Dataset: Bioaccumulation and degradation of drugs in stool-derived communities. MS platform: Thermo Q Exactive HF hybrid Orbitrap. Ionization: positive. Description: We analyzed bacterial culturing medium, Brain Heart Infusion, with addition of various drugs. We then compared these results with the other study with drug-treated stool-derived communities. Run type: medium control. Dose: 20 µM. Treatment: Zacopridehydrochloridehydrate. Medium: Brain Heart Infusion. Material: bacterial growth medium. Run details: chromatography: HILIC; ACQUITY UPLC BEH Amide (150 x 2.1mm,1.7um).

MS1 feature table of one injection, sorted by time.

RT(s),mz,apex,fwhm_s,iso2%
96,361.1731,5.3e5,3,-
96,199.1441,3.2e5,6,-
96,94.0655,4.3e6,4,-
96,148.0968,3.6e6,9,-
96,111.0555,2.4e6,25,-
96,237.1596,1.6e6,7,-
96,463.2412,1.2e6,4,-
96,212.1281,1.0e6,11,-
96,219.1128,4.1e5,5,-
96,350.1692,3.4e5,16,-
96,141.1023,2.2e6,7,-
96,136.0666,1.9e6,4,-
96,195.1492,1.8e6,7,-
96,315.1455,1.0e6,6,-
96,259.1441,9.5e5,11,-
96,257.1283,9.1e5,8,-
96,77.7824,6.9e5,2,-
96,185.0921,5.5e5,10,-
96,192.1495,4.1e5,5,-
96,135.6177,3.8e5,4,-
97,215.9954,4.8e5,3,-
97,171.1127,5.7e5,6,-
97,493.1880,4.1e5,4,-
98,310.2326,2.4e6,2,-
98,195.1129,1.8e6,5,-
98,140.0819,1.7e6,6,-
98,552.2583,1.7e6,3,35
98,310.0257,1.6e6,3,-
98,312.1505,1.3e6,3,-
98,338.0794,1.3e6,7,-
98,343.0586,1.1e6,4,-
98,232.1444,9.3e5,7,-
98,637.3103,8.4e5,2,-
98,417.0955,8.2e5,4,-
98,539.1795,7.5e5,2,-
98,374.1742,6.7e5,7,-
98,439.2552,6.1e5,9,-
98,384.0853,6.0e5,6,-
98,329.0050,4.5e5,3,-
98,223.1157,4.3e5,7,-
